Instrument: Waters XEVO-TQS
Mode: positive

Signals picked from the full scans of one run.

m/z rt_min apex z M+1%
129.253 5.11 4.3e7 - -
128.549 5.11 4.3e7 - -
459.327 5.11 3.9e7 - -
486.724 5.11 3.8e7 - -
459.455 5.11 3.7e7 - -
459.519 5.11 3.7e7 - -
459.391 5.11 3.7e7 - -
458.943 5.11 3.6e7 - -
459.583 5.11 3.4e7 - -
485.828 5.11 3.1e7 - -
128.485 5.11 2.6e7 - -
487.045 5.11 2.5e7 - -
129.317 5.11 2.4e7 - -
487.557 5.11 2.3e7 - -
487.685 5.11 2.1e7 - -
459.775 5.11 2.0e7 - -
485.764 5.11 1.8e7 - -
359.658 5.17 6.7e7 - -
362.474 5.17 3.2e7 - -
486.853 5.17 2.8e7 - -
487.365 5.17 2.8e7 - -
487.173 5.17 2.7e7 - -
487.429 5.17 2.6e7 - -
486.917 5.17 2.6e7 - -
486.340 5.22 6.3e7 - -
486.276 5.22 6.2e7 - -
486.468 5.22 6.2e7 - -
486.532 5.22 6.1e7 - -
486.661 5.22 4.5e7 - -
487.301 5.22 2.7e7 - -
487.237 5.27 2.6e7 - -
487.493 5.27 2.5e7 - -
513.865 5.43 6.1e7 - -
486.148 5.48 6.2e7 - -
487.621 5.48 2.1e7 - -
459.007 5.54 3.4e7 - -
486.404 5.59 6.3e7 - -
486.084 5.59 5.6e7 - -
459.071 5.59 3.7e7 - -
486.789 5.64 3.2e7 - -
486.981 5.64 2.6e7 - -
513.993 5.69 8.5e7 - -
513.929 5.69 7.3e7 - -
513.801 5.69 3.4e7 - -
514.057 5.75 9.2e7 - -
485.892 5.75 4.2e7 - -
459.135 5.75 3.5e7 - -
459.647 5.75 2.8e7 - -
140.073 5.75 1.8e7 - -
487.109 5.80 2.6e7 - -
514.121 5.85 9.6e7 - -
139.817 5.85 1.9e7 - -
458.431 5.96 9.9e7 - -
458.879 6.17 3.6e7 - -
459.711 6.17 2.4e7 - -
757.803 6.91 2.0e7 - -
757.867 6.91 1.8e7 - -
757.739 6.91 1.8e7 - -
758.059 6.96 1.9e7 - -
149.740 7.01 2.3e7 - -
117.793 7.38 1.8e7 - -
150.060 7.59 3.1e7 - -
149.804 7.59 2.7e7 - -
118.305 7.70 2.2e7 - -
117.921 7.70 2.1e7 - -
622.106 7.70 1.8e7 - -
117.985 7.75 2.6e7 - -
118.113 7.75 2.5e7 - -
118.241 7.75 2.3e7 - -
117.857 7.75 2.0e7 - -
118.049 7.80 2.3e7 - -
534.157 7.91 1.9e7 - -
239.818 8.14 1.3e8 - -
239.882 8.14 1.3e8 - -
240.010 8.14 1.3e8 - -
240.074 8.14 1.3e8 - -
240.138 8.14 1.3e8 - -
240.202 8.14 1.3e8 - -
240.266 8.14 1.3e8 - -
240.330 8.14 9.8e7 - -
240.394 8.14 5.9e7 - -
192.123 8.14 5.4e7 - -
192.187 8.14 5.2e7 - -
192.059 8.14 5.2e7 - -
191.995 8.14 5.0e7 - -
240.458 8.14 2.9e7 - -
240.522 8.14 1.8e7 - -
239.946 8.19 1.3e8 - -
260.047 8.19 2.4e7 - -
622.234 8.30 1.8e7 - -
578.132 8.35 2.0e7 - -
578.068 8.35 1.9e7 - -
622.042 8.35 1.8e7 - -
149.868 8.40 3.0e7 - -
578.260 8.40 2.1e7 - -
533.965 8.46 1.9e7 - -
490.053 8.46 1.8e7 - -
577.940 8.51 1.8e7 - -
149.996 8.56 3.1e7 - -
150.253 8.56 3.0e7 - -
149.740 8.56 2.4e7 - -
534.221 8.56 2.1e7 - -
534.093 8.61 2.1e7 - -
534.029 8.61 2.0e7 - -
578.196 8.67 2.2e7 - -
578.004 8.67 1.8e7 - -
621.978 8.67 1.8e7 - -
150.125 8.77 3.1e7 - -
150.189 8.77 3.0e7 - -
622.170 8.77 1.9e7 - -
149.932 8.82 3.1e7 - -
150.381 8.82 2.2e7 - -
149.676 8.82 2.0e7 - -
534.285 8.82 1.9e7 - -
533.837 8.88 1.8e7 - -
150.317 8.98 2.9e7 - -
118.177 8.98 2.4e7 - -
684.963 9.25 3.2e7 - -
683.810 9.30 4.6e7 - -
683.938 9.30 4.5e7 - -
684.066 9.30 4.4e7 - -
683.874 9.30 4.3e7 - -
683.682 9.30 4.3e7 - -
684.002 9.30 4.2e7 - -
684.130 9.30 4.2e7 - -
683.746 9.30 4.1e7 - -
684.195 9.30 3.8e7 - -
684.322 9.30 3.5e7 - -
684.835 9.30 3.4e7 - -
684.258 9.30 3.3e7 - -
683.554 9.30 3.3e7 - -
684.643 9.30 3.3e7 - -
684.387 9.30 3.2e7 - -
684.514 9.30 3.0e7 - -
684.450 9.30 3.0e7 - -
684.706 9.30 3.0e7 - -
684.899 9.30 2.9e7 - -
684.771 9.30 2.9e7 - -
685.155 9.30 2.9e7 - -
684.579 9.30 2.9e7 - -
685.091 9.30 2.8e7 - -
685.027 9.30 2.7e7 - -
685.219 9.30 2.7e7 - -
685.859 9.30 2.6e7 - -
685.411 9.30 2.6e7 - -
685.283 9.30 2.5e7 - -
685.347 9.30 2.4e7 - -
686.115 9.30 2.3e7 - -
685.667 9.30 2.3e7 - -
685.539 9.30 2.0e7 - -
758.443 9.35 5.2e7 - -
758.571 9.35 4.8e7 - -
759.147 9.35 4.5e7 - -
760.363 9.35 3.1e7 - -
760.491 9.35 2.3e7 - -
760.875 9.35 2.2e7 - -
760.683 9.35 2.2e7 - -
760.619 9.35 2.1e7 - -
760.555 9.35 2.1e7 - -
757.739 9.40 6.6e7 - -
757.931 9.40 6.4e7 - -
757.867 9.40 6.4e7 - -
758.059 9.40 6.3e7 - -
757.803 9.40 6.3e7 - -
758.123 9.40 6.2e7 - -
757.995 9.40 6.2e7 - -
757.675 9.40 6.2e7 - -
757.611 9.40 5.9e7 - -
758.187 9.40 5.8e7 - -
758.955 9.40 5.5e7 - -
758.251 9.40 5.4e7 - -
757.547 9.40 5.4e7 - -
758.315 9.40 5.2e7 - -
758.379 9.40 5.2e7 - -
758.827 9.40 5.1e7 - -
758.507 9.40 5.0e7 - -
758.699 9.40 4.9e7 - -
759.083 9.40 4.8e7 - -
758.763 9.40 4.8e7 - -
759.019 9.40 4.8e7 - -
758.891 9.40 4.8e7 - -
759.723 9.40 4.5e7 - -
757.483 9.40 4.5e7 - -
758.635 9.40 4.5e7 - -
759.339 9.40 4.4e7 - -
759.851 9.40 4.4e7 - -
759.403 9.40 4.3e7 - -
759.787 9.40 4.3e7 - -
759.211 9.40 4.3e7 - -
759.915 9.40 4.2e7 - -
759.979 9.40 4.1e7 - -
759.595 9.40 4.1e7 - -
760.043 9.40 4.1e7 - -
759.659 9.40 4.0e7 - -
759.531 9.40 4.0e7 - -
759.467 9.40 3.9e7 - -
759.275 9.40 3.7e7 - -
760.171 9.40 3.6e7 - -
760.107 9.40 3.6e7 - -
757.419 9.40 3.3e7 - -
760.299 9.40 3.3e7 - -
760.235 9.40 3.0e7 - -
760.427 9.40 2.5e7 - -
757.355 9.40 2.3e7 - -
760.939 9.40 2.2e7 - -
761.003 9.40 2.1e7 - -
760.747 9.40 2.0e7 - -
761.131 9.40 2.0e7 - -
760.811 9.40 1.9e7 - -
761.067 9.40 1.9e7 - -
831.986 9.51 4.0e7 - -
831.794 9.51 3.8e7 - -
832.114 9.51 3.8e7 - -
831.858 9.51 3.7e7 - -
831.922 9.51 3.6e7 - -
831.602 9.51 3.5e7 - -
832.050 9.51 3.4e7 - -
831.730 9.51 3.3e7 - -
832.882 9.51 3.3e7 - -
832.562 9.51 3.2e7 - -
832.498 9.51 3.2e7 - -
831.666 9.51 3.2e7 - -
832.754 9.51 3.2e7 - -
832.178 9.51 3.2e7 - -
832.690 9.51 3.1e7 - -
832.818 9.51 3.1e7 - -
832.242 9.51 3.1e7 - -
832.434 9.51 3.0e7 - -
833.010 9.51 3.0e7 - -
832.626 9.51 3.0e7 - -
833.906 9.51 3.0e7 - -
833.074 9.51 3.0e7 - -
832.370 9.51 2.9e7 - -
832.946 9.51 2.9e7 - -
833.202 9.51 2.9e7 - -
832.306 9.51 2.8e7 - -
831.538 9.51 2.8e7 - -
833.138 9.51 2.7e7 - -
833.650 9.51 2.7e7 - -
833.842 9.51 2.7e7 - -
833.714 9.51 2.7e7 - -
833.458 9.51 2.7e7 - -
834.098 9.51 2.6e7 - -
833.266 9.51 2.6e7 - -
833.970 9.51 2.6e7 - -
833.522 9.51 2.6e7 - -
833.330 9.51 2.6e7 - -
833.778 9.51 2.5e7 - -
833.586 9.51 2.5e7 - -
831.474 9.51 2.5e7 - -
834.162 9.51 2.5e7 - -
833.394 9.51 2.3e7 - -
834.034 9.51 2.2e7 - -
834.290 9.51 2.2e7 - -
831.410 9.51 2.0e7 - -
834.226 9.51 2.0e7 - -
834.482 9.51 1.8e7 - -
570.835 9.67 1.8e7 - -
796.079 10.25 1.9e7 - -
796.335 10.25 1.8e7 - -
